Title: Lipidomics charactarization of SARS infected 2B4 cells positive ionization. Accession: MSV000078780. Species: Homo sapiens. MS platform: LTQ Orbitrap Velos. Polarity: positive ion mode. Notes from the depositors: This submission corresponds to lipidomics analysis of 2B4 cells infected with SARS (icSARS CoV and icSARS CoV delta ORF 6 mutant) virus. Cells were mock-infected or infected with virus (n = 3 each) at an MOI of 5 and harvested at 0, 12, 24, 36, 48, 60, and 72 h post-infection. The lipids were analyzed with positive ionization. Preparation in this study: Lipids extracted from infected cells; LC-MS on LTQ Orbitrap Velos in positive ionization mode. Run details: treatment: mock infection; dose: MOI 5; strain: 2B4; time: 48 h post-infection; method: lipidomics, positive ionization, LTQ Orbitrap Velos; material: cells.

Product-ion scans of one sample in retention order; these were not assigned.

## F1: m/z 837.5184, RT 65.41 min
{"data": [[184.0362, 157], [445.4555, 468], [463.4833, 1000], [537.5341, 161], [563.5426, 171], [564.6172, 148], [565.5684, 237], [652.6007, 813], [777.6497, 253], [778.6786, 985]]}

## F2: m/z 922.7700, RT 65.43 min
{"data": [[575.5207, 342], [576.5261, 926], [577.5524, 1000], [622.5255, 95], [623.5202, 141], [649.5247, 105], [650.5469, 109], [651.6338, 181], [863.7457, 102], [905.8039, 831]]}

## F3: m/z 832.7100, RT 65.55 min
{"data": [[184.0323, 771], [533.5278, 515], [535.5475, 382], [547.5189, 455], [559.5372, 373], [561.5464, 1000], [575.5665, 452], [577.5802, 974], [587.5784, 350], [815.8183, 540]]}

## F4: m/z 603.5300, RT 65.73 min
{"data": [[247.1946, 214], [263.2166, 109], [265.2320, 1000], [319.3166, 158], [321.2703, 260], [333.1761, 80], [339.3315, 124], [341.2867, 394], [529.5481, 191], [585.6854, 150]]}

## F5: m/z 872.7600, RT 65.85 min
{"data": [[524.5382, 194], [525.5375, 155], [550.5536, 317], [551.5410, 316], [573.5453, 151], [598.5806, 142], [599.5502, 232], [626.5881, 132], [627.5813, 207], [855.8084, 1000]]}

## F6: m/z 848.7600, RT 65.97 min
{"data": [[547.5349, 150], [548.5328, 427], [549.5352, 687], [551.5497, 90], [575.5608, 352], [576.5546, 613], [577.5632, 1000], [603.5919, 98], [605.6029, 75], [831.8054, 356]]}

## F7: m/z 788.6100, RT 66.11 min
{"data": [[183.9964, 1000], [184.9928, 48], [603.5496, 651], [647.6806, 45], [729.5547, 75], [745.5077, 25], [770.7408, 24], [771.6730, 35]]}

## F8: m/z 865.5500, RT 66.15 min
{"data": [[339.9874, 118], [473.5355, 602], [491.5422, 1000], [848.5654, 93]]}

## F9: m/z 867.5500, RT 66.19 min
{"data": [[473.5322, 518], [474.4959, 302], [475.5122, 588], [491.5317, 713], [492.5344, 538], [493.5429, 1000], [782.6415, 473], [807.7101, 135], [808.8047, 289], [850.4938, 257]]}

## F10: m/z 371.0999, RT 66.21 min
{"data": [[91.0573, 142], [101.0594, 23], [111.0443, 44], [129.0544, 49], [266.9971, 41], [268.9777, 75], [281.0506, 41], [285.0090, 1000], [299.0605, 39], [355.0692, 397]]}

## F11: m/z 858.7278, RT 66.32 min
{"data": [[184.0231, 1000], [282.9999, 293], [537.5515, 182], [549.5229, 115], [577.5748, 253], [589.6697, 116], [599.6380, 146], [603.6205, 157], [771.5563, 135], [841.8068, 458]]}

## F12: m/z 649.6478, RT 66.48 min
{"data": [[183.1167, 346], [211.1461, 420], [225.1845, 363], [239.1631, 549], [253.2159, 356], [297.2329, 564], [337.4049, 514], [375.3989, 791], [393.3719, 1000], [631.6443, 528]]}

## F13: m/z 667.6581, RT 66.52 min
{"data": [[283.2407, 418], [284.1793, 236], [309.2204, 271], [310.2933, 303], [311.2761, 258], [543.5860, 504], [544.6027, 443], [611.6050, 316], [649.6306, 1000], [659.0571, 223]]}

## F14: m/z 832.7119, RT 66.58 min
{"data": [[184.0357, 1000], [547.5306, 60], [561.5291, 140], [563.5725, 59], [575.5863, 85], [577.5748, 104], [706.6071, 65], [745.5418, 53], [773.5743, 122], [815.7411, 94]]}

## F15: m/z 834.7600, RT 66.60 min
{"data": [[184.0293, 59], [521.5250, 93], [535.5389, 1000], [549.5458, 800], [561.5542, 190], [563.5587, 556], [575.5619, 231], [589.5889, 632], [603.5773, 74], [817.8102, 269]]}

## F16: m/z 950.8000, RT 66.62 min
{"data": [[311.2385, 49], [312.2091, 42], [603.6108, 325], [604.5988, 1000], [605.5887, 907], [649.5898, 66], [650.5802, 213], [651.5792, 307], [915.8346, 50], [933.8459, 712]]}

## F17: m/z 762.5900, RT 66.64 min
{"data": [[184.0307, 1000], [185.0120, 262], [186.0281, 105], [378.3593, 23], [577.5691, 511], [621.6492, 25], [744.8688, 35], [745.7650, 23]]}

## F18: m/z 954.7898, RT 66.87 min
{"data": [[265.2535, 197], [351.2317, 188], [603.5312, 231], [604.5395, 357], [625.5132, 162], [626.5208, 237], [649.5181, 240], [650.5208, 360], [671.4994, 516], [672.5055, 1000]]}

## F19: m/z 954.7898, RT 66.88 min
{"data": [[351.2658, 69], [604.7194, 50], [609.5838, 316], [625.5851, 321], [626.5916, 536], [650.6501, 65], [671.5417, 402], [672.5854, 1000], [697.5732, 319], [937.8864, 179]]}

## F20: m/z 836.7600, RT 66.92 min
{"data": [[536.5443, 569], [537.5443, 745], [550.5596, 653], [551.5491, 820], [562.5697, 489], [563.5676, 892], [564.5593, 847], [565.5756, 1000], [651.5970, 742], [819.8041, 507]]}

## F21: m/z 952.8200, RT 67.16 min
{"data": [[313.2281, 23], [314.2860, 25], [603.5988, 82], [604.5949, 232], [605.5906, 223], [651.5932, 78], [652.5853, 316], [653.6039, 365], [917.8211, 51], [935.8713, 1000]]}

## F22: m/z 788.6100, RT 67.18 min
{"data": [[184.0493, 1000], [184.9830, 43], [531.5079, 43], [532.4928, 36], [545.5328, 38], [559.6429, 54], [603.6205, 641], [647.6890, 56], [729.6294, 84], [770.7234, 48]]}

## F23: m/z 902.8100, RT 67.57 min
{"data": [[579.6476, 68], [601.5448, 215], [602.5731, 812], [603.5685, 980], [604.5604, 281], [605.5721, 327], [631.6435, 48], [867.8696, 115], [885.8350, 1000], [902.8205, 60]]}

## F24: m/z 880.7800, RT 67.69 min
{"data": [[535.5519, 712], [597.5355, 1000], [598.5385, 674], [599.5505, 367], [600.5574, 217], [623.5524, 589], [624.5533, 298], [625.5724, 345], [626.5684, 230], [863.7949, 379]]}

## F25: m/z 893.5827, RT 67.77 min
{"data": [[340.0013, 118], [403.4131, 24], [501.5682, 744], [519.5640, 1000], [520.2017, 22], [611.5483, 30], [636.6930, 26], [637.6458, 23], [875.9441, 23], [876.6059, 73]]}

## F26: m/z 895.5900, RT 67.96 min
{"data": [[501.5372, 511], [502.5718, 376], [503.5689, 693], [519.5560, 729], [520.5875, 492], [521.5760, 1000], [612.6340, 398], [613.5590, 201], [626.6420, 201], [878.6591, 203]]}

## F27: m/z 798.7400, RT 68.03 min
{"data": [[459.2586, 29], [496.4837, 49], [497.5069, 44], [523.5395, 285], [524.5289, 912], [525.5258, 1000], [551.5677, 147], [552.5590, 516], [553.5340, 670], [554.1564, 29]]}

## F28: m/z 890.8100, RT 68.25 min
{"data": [[577.5712, 97], [589.5852, 255], [590.5905, 869], [591.5880, 1000], [603.6046, 141], [604.6080, 460], [605.6135, 510], [619.6868, 108], [873.8596, 475], [890.8224, 105]]}

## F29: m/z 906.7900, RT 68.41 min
{"data": [[130.0918, 165], [166.8075, 180], [184.0732, 1000], [316.9756, 208], [602.3989, 157], [628.5388, 410], [650.5214, 596], [654.8493, 158], [666.3008, 156], [670.9252, 160]]}

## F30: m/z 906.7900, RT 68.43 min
{"data": [[574.6290, 179], [605.6280, 199], [606.6634, 198], [607.5726, 186], [622.5966, 169], [623.5592, 286], [624.5910, 233], [649.5757, 1000], [650.5601, 731], [889.8154, 204]]}

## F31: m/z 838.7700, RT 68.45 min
{"data": [[538.5368, 390], [539.5596, 408], [551.5689, 283], [552.5574, 358], [553.5618, 369], [563.5643, 248], [564.5628, 852], [565.5593, 1000], [578.5702, 272], [579.5891, 348]]}

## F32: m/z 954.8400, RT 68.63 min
{"data": [[605.6417, 94], [606.6314, 180], [607.6316, 185], [633.6352, 44], [652.6162, 117], [653.6281, 200], [654.6329, 126], [655.6352, 145], [681.7086, 63], [937.9115, 1000]]}

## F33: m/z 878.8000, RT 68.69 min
{"data": [[550.5743, 29], [551.5621, 33], [577.6294, 295], [578.6047, 958], [579.5731, 1000], [580.4342, 24], [603.6205, 100], [604.6122, 391], [605.6002, 513], [861.8763, 261]]}

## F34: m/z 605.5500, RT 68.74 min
{"data": [[95.0855, 1000], [97.1012, 559], [109.1011, 638], [111.1168, 262], [121.1012, 552], [123.1167, 310], [135.1168, 523], [149.1324, 266], [265.2523, 272], [605.5458, 607]]}

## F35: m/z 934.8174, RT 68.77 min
{"data": [[95.0856, 255], [184.0737, 658], [283.0194, 810], [286.9901, 763], [582.1657, 252], [626.7718, 278], [630.5483, 631], [652.5324, 1000], [811.9651, 293], [873.0110, 248]]}

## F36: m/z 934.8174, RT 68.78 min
{"data": [[589.6113, 783], [624.5686, 143], [625.6453, 143], [626.6588, 300], [650.6013, 272], [651.6315, 602], [652.6423, 1000], [654.5295, 166], [674.7814, 193], [917.9039, 616]]}

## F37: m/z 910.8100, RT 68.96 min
{"data": [[283.0449, 194], [579.6062, 161], [580.5773, 272], [626.5902, 353], [627.5652, 269], [628.5872, 311], [649.6061, 148], [650.5878, 1000], [654.6282, 217], [892.8317, 221]]}

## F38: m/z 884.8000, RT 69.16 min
{"data": [[184.0730, 1000], [283.0179, 103], [578.5278, 56], [579.5269, 67], [580.5358, 58], [600.5079, 73], [601.4999, 122], [602.5072, 74], [627.5174, 55], [628.5240, 66]]}

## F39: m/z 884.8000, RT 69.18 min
{"data": [[537.5799, 266], [538.5891, 723], [539.5799, 552], [600.5704, 238], [601.5764, 310], [611.6336, 132], [625.5799, 156], [626.5882, 269], [627.5936, 420], [867.8563, 1000]]}

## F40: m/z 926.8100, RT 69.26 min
{"data": [[295.2213, 32], [313.2599, 76], [579.6080, 723], [605.6237, 344], [607.6567, 30], [625.5963, 432], [627.6185, 106], [653.6147, 346], [891.9453, 42], [909.9005, 1000]]}

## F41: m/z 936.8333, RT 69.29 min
{"data": [[283.0895, 125], [589.6673, 177], [637.6148, 171], [651.7464, 130], [652.6462, 215], [653.7009, 151], [654.6568, 245], [676.7770, 284], [918.9315, 136], [919.9938, 1000]]}

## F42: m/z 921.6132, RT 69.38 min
{"data": [[340.0193, 108], [529.6298, 778], [547.6116, 1000], [611.6349, 66], [617.7253, 44], [625.6233, 232], [639.6279, 451], [653.6967, 58], [904.0396, 45], [904.7396, 87]]}

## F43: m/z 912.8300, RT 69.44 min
{"data": [[283.0346, 320], [554.6306, 145], [627.6351, 371], [628.6703, 889], [630.6993, 433], [651.6397, 193], [652.6597, 1000], [656.7200, 179], [894.8600, 785], [895.9702, 552]]}

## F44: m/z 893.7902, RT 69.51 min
{"data": [[313.2462, 157], [563.5877, 1000], [592.6213, 121], [593.6156, 171], [594.6066, 132], [611.6042, 475], [651.5782, 260], [653.6041, 161], [875.8423, 95], [876.8799, 85]]}

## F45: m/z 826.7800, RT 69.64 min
{"data": [[523.5175, 46], [524.5500, 137], [525.5419, 130], [551.5978, 302], [552.5837, 973], [553.5466, 1000], [554.1699, 47], [579.5940, 27], [580.5972, 102], [581.6006, 136]]}

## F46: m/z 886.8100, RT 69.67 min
{"data": [[126.0449, 64], [184.0732, 811], [236.0265, 69], [283.0185, 1000], [391.3080, 83], [442.3485, 60], [457.7721, 64], [516.8973, 62], [636.9496, 74], [717.8875, 62]]}

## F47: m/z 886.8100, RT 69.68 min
{"data": [[282.9743, 104], [537.6033, 91], [538.5858, 240], [539.6009, 192], [612.6887, 91], [613.6083, 124], [626.6874, 72], [627.5778, 99], [869.0397, 86], [869.8825, 1000]]}

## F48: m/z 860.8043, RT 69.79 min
{"data": [[95.0856, 27], [138.0536, 25], [184.0731, 1000], [185.0768, 187], [186.0770, 47], [207.9978, 30], [236.0298, 75], [283.0186, 311], [284.0205, 53], [578.5234, 60]]}

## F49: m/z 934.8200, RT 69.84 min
{"data": [[283.0187, 583], [286.9893, 958], [579.5380, 306], [580.5327, 634], [602.5216, 488], [628.5376, 648], [649.5137, 617], [650.5184, 861], [656.5641, 443], [678.5497, 1000]]}

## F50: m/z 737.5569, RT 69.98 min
{"data": [[263.2267, 1000], [455.2971, 129], [475.5023, 127], [519.3919, 114], [601.4852, 238], [613.6665, 201], [697.7455, 128], [717.1008, 235], [719.5988, 312], [720.4667, 131]]}

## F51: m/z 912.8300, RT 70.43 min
{"data": [[283.0258, 377], [626.6519, 277], [627.5812, 614], [628.6169, 893], [629.6931, 728], [630.6443, 732], [651.6068, 301], [652.6676, 1000], [894.8632, 274], [895.9035, 680]]}

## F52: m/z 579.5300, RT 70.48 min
{"data": [[123.0902, 106], [137.0866, 133], [151.0861, 102], [221.1725, 95], [239.2057, 1000], [240.2000, 126], [249.2287, 140], [265.2554, 184], [266.2600, 219], [267.2564, 674]]}

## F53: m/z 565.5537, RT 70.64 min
{"data": [[141.1797, 264], [169.1627, 288], [225.1989, 235], [239.2324, 432], [253.2519, 761], [281.2773, 736], [291.3302, 248], [297.2637, 267], [309.3424, 1000], [325.3885, 276]]}

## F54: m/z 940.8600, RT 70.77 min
{"data": [[592.6166, 98], [593.6761, 137], [613.6323, 80], [628.6539, 80], [640.7242, 73], [655.6387, 80], [656.6832, 164], [659.6503, 101], [922.8793, 268], [923.8725, 1000]]}

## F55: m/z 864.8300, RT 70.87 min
{"data": [[563.5910, 360], [564.6897, 196], [565.5783, 1000], [577.5766, 575], [579.6953, 245], [590.6310, 199], [591.6228, 940], [605.6564, 138], [846.7927, 174], [847.8193, 636]]}

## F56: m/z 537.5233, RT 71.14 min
{"data": [[141.0943, 183], [155.1136, 199], [169.1536, 166], [225.2219, 324], [239.1772, 171], [263.3248, 251], [281.2169, 1000], [297.2581, 269], [504.1454, 174], [520.0573, 718]]}

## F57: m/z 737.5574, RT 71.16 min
{"data": [[184.0092, 276], [263.3209, 1000], [301.3060, 154], [319.3276, 161], [475.4338, 439], [591.7905, 153], [613.7185, 365], [715.2059, 188], [719.2949, 365], [719.9659, 339]]}

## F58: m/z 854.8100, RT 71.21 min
{"data": [[551.6038, 272], [552.5752, 770], [553.5588, 638], [579.6093, 316], [580.5996, 1000], [581.5723, 911], [582.2189, 33], [608.6260, 30], [609.6153, 36]]}

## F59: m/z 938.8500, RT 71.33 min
{"data": [[599.5861, 161], [600.5885, 309], [626.5926, 156], [627.5825, 297], [628.5865, 579], [653.6168, 413], [654.6061, 633], [655.6213, 454], [656.6090, 1000], [682.6092, 428]]}

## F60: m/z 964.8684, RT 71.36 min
{"data": [[598.6093, 173], [619.6526, 1000], [625.5492, 167], [626.5635, 327], [654.6751, 279], [680.6380, 215], [681.6387, 380], [682.6456, 921], [708.6636, 312], [947.9828, 672]]}

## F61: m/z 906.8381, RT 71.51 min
{"data": [[523.5535, 84], [551.5659, 173], [577.5933, 166], [579.5970, 276], [605.6037, 1000], [606.5768, 28], [607.6345, 327], [633.6376, 601], [661.7043, 91], [889.8849, 134]]}

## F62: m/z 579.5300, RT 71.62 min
{"data": [[123.0679, 103], [137.0346, 150], [151.1034, 84], [221.2044, 112], [239.1770, 1000], [249.2309, 158], [267.2143, 721], [323.3521, 78], [561.5419, 87], [570.8314, 77]]}

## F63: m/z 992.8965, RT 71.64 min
{"data": [[635.7335, 60], [645.6987, 443], [646.6813, 46], [647.7592, 60], [691.8668, 40], [693.6997, 180], [721.8070, 66], [733.5610, 50], [907.8016, 40], [975.9525, 1000]]}

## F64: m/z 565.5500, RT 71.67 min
{"data": [[141.1087, 222], [169.1802, 231], [183.1487, 204], [239.2346, 253], [253.2013, 364], [281.3323, 380], [291.3584, 255], [297.3344, 245], [309.2755, 1000], [547.6696, 260]]}

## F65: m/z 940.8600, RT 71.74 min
{"data": [[283.0791, 141], [591.6694, 194], [593.6813, 176], [594.6715, 173], [595.7573, 192], [641.6534, 135], [655.7588, 242], [657.6899, 135], [922.7641, 244], [923.9238, 1000]]}

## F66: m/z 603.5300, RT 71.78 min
{"data": [[135.0611, 101], [247.3033, 170], [263.1964, 73], [265.2182, 1000], [291.3318, 58], [321.2852, 230], [339.2969, 149], [341.3685, 330], [529.5540, 214], [585.5489, 86]]}

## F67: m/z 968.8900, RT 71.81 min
{"data": [[351.2141, 192], [619.8248, 109], [620.7491, 166], [621.7521, 320], [640.1662, 120], [641.6374, 356], [687.6312, 421], [693.6022, 148], [950.8783, 410], [952.0197, 1000]]}

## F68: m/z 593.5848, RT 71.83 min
{"data": [[127.0787, 149], [183.2135, 200], [211.1755, 174], [253.3189, 304], [309.2859, 907], [458.9730, 191], [537.4999, 162], [575.5542, 394], [576.6097, 281], [585.1635, 1000]]}

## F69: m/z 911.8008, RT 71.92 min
{"data": [[283.0108, 50], [599.5795, 167], [601.6061, 84], [605.6325, 101], [607.6782, 44], [627.6304, 1000], [629.6295, 401], [633.7390, 26], [651.6318, 162], [655.6604, 223]]}

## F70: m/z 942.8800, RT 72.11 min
{"data": [[593.6478, 220], [594.7134, 98], [615.7928, 103], [635.7213, 128], [659.6374, 469], [669.7950, 94], [686.7385, 159], [857.6614, 120], [924.8685, 303], [925.9909, 1000]]}

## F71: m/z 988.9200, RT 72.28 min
{"data": [[603.6085, 151], [604.5807, 464], [605.6318, 432], [660.7015, 66], [661.6641, 70], [687.7120, 199], [688.7128, 762], [689.7203, 1000], [717.8117, 59], [971.9794, 501]]}

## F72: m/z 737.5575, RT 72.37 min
{"data": [[263.2419, 1000], [265.2728, 153], [475.3548, 164], [519.3868, 208], [601.5969, 291], [613.6954, 135], [663.6563, 255], [681.5930, 160], [719.4466, 177], [720.4062, 139]]}

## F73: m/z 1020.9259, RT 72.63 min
{"data": [[651.7070, 46], [653.7851, 29], [663.7045, 154], [673.7007, 315], [674.7917, 47], [693.7867, 36], [721.8494, 229], [737.8705, 29], [935.7427, 77], [1004.0869, 1000]]}

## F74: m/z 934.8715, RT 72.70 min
{"data": [[549.5617, 143], [551.5866, 529], [577.5818, 222], [579.6158, 156], [605.6398, 115], [633.6854, 354], [635.6989, 315], [661.6928, 1000], [689.7414, 214], [917.9584, 165]]}

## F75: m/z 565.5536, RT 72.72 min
{"data": [[141.1324, 206], [169.1137, 290], [183.1572, 385], [197.2215, 163], [239.2048, 348], [253.2630, 623], [291.3216, 469], [297.2758, 430], [309.3109, 1000], [547.5359, 252]]}

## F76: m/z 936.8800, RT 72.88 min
{"data": [[578.5692, 423], [579.5856, 392], [606.6078, 350], [607.6268, 377], [634.6335, 521], [635.6562, 802], [636.6573, 537], [637.6963, 553], [662.6693, 705], [663.6838, 1000]]}

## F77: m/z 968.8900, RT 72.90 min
{"data": [[621.9138, 147], [622.8000, 131], [623.7350, 203], [667.7064, 115], [683.7295, 101], [686.9156, 117], [832.7053, 179], [883.8305, 268], [950.9045, 219], [951.9942, 1000]]}

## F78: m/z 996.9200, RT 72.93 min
{"data": [[647.8604, 78], [648.8542, 160], [649.7541, 163], [669.6638, 87], [715.7495, 109], [911.8494, 139], [962.1479, 73], [979.1521, 274], [980.0494, 1000], [996.9286, 416]]}

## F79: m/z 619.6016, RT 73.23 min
{"data": [[149.1531, 113], [233.1564, 95], [247.2779, 112], [261.2526, 94], [297.2487, 99], [345.3413, 514], [363.3475, 1000], [373.4079, 390], [391.3990, 585], [601.5777, 107]]}

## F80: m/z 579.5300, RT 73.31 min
{"data": [[123.1038, 116], [137.1263, 138], [151.1687, 68], [165.1534, 81], [239.2102, 1000], [240.2433, 60], [249.2415, 142], [267.2622, 758], [323.3396, 62], [571.2134, 89]]}

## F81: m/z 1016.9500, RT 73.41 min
{"data": [[603.6678, 178], [604.5898, 386], [605.6596, 401], [632.7356, 146], [688.7839, 130], [689.8077, 146], [715.7432, 253], [716.7572, 679], [717.7515, 1000], [1000.0195, 552]]}

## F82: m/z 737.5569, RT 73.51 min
{"data": [[263.2161, 1000], [319.2914, 115], [369.3508, 89], [451.5457, 144], [475.4843, 172], [519.3965, 219], [591.4131, 141], [601.3929, 213], [663.5231, 139], [719.8183, 191]]}

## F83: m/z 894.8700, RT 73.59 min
{"data": [[551.6357, 276], [565.5593, 523], [579.5734, 206], [593.6270, 937], [595.7278, 79], [607.6209, 761], [620.6637, 156], [621.6788, 1000], [635.7262, 214], [877.9144, 187]]}

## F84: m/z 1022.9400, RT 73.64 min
{"data": [[653.7097, 132], [664.8995, 63], [675.8586, 75], [676.8008, 258], [677.8677, 237], [692.7281, 124], [723.8015, 79], [749.9020, 105], [938.0908, 211], [1005.9925, 1000]]}

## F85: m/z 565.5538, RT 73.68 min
{"data": [[141.1334, 233], [155.1734, 295], [169.1948, 319], [183.0997, 433], [197.1783, 224], [253.2753, 542], [281.2767, 711], [291.3069, 235], [297.3365, 358], [309.3616, 1000]]}

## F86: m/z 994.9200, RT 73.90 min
{"data": [[105.9811, 323], [208.7873, 307], [327.2920, 336], [354.8769, 331], [563.5008, 371], [626.5146, 296], [690.6425, 937], [712.6266, 1000], [909.5304, 397], [910.4534, 357]]}

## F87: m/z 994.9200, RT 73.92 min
{"data": [[625.5826, 320], [626.5936, 361], [649.7208, 1000], [709.8470, 184], [710.7813, 130], [711.8434, 332], [712.7908, 778], [737.8323, 208], [909.7706, 195], [978.0896, 587]]}

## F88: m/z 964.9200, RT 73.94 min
{"data": [[577.5898, 268], [578.5671, 810], [579.5867, 769], [662.6932, 333], [663.7114, 501], [664.7030, 672], [665.7178, 880], [690.7323, 771], [691.7394, 1000], [947.9999, 295]]}

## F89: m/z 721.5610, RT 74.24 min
{"data": [[122.9286, 32], [126.1528, 35], [184.0728, 1000], [185.0764, 148], [213.0365, 40], [233.0200, 33], [260.8253, 41], [678.1174, 45]]}

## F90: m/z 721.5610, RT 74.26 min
{"data": [[184.1089, 1000], [185.1941, 137], [595.4334, 455], [597.5901, 361], [598.5878, 171], [606.3959, 767], [661.5192, 506], [691.5133, 205], [703.5989, 267], [704.4908, 485]]}

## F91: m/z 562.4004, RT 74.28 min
{"data": [[137.0298, 170], [220.1907, 151], [264.2076, 174], [279.0713, 188], [339.1223, 296], [402.4357, 187], [439.5382, 215], [544.5571, 1000], [545.4387, 597], [553.9393, 205]]}

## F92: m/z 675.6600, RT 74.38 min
{"data": [[253.3044, 98], [307.3779, 100], [373.3809, 572], [374.4552, 402], [375.4095, 381], [391.4025, 1000], [392.4108, 807], [419.5082, 452], [619.5167, 98], [657.6138, 310]]}

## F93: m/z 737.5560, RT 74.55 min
{"data": [[263.3016, 1000], [265.2882, 131], [425.4570, 225], [451.5241, 253], [475.4136, 207], [519.1342, 152], [583.5565, 143], [591.6085, 219], [601.7711, 178], [663.6044, 153]]}

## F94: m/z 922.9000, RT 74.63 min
{"data": [[523.7481, 72], [537.6233, 218], [551.6086, 661], [577.6548, 194], [621.8176, 131], [649.7436, 1000], [663.7600, 102], [863.9476, 83], [904.5690, 104], [905.6151, 221]]}

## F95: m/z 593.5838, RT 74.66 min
{"data": [[169.1344, 385], [183.0871, 444], [197.2188, 372], [211.1460, 342], [239.2698, 384], [281.3221, 643], [297.3417, 453], [319.3768, 584], [337.3871, 1000], [584.9749, 493]]}

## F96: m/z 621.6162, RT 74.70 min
{"data": [[141.1877, 332], [155.1976, 357], [197.1598, 448], [225.2435, 360], [239.2293, 577], [309.3735, 792], [347.3768, 585], [365.4139, 1000], [393.4312, 263], [603.5871, 364]]}

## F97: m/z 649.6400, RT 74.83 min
{"data": [[183.1884, 164], [297.3257, 235], [364.4326, 221], [373.4152, 348], [374.4388, 590], [375.3795, 378], [391.4100, 661], [392.3806, 1000], [393.3493, 651], [631.6913, 452]]}

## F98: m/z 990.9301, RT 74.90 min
{"data": [[577.5900, 803], [579.6055, 49], [605.6145, 659], [607.6968, 24], [661.7405, 30], [663.7160, 198], [689.7337, 638], [691.7322, 1000], [717.7443, 812], [974.0138, 122]]}

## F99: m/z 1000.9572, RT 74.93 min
{"data": [[603.6761, 598], [633.4882, 318], [671.7062, 217], [689.6803, 319], [701.8468, 503], [718.9532, 414], [940.7198, 199], [955.0867, 431], [982.4990, 395], [983.6677, 1000]]}

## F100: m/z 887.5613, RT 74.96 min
{"data": [[282.9886, 597], [602.7870, 113], [605.6656, 321], [623.2947, 41], [627.5895, 1000], [628.3042, 76], [630.6898, 49], [645.7701, 84], [853.0029, 40], [869.7343, 65]]}
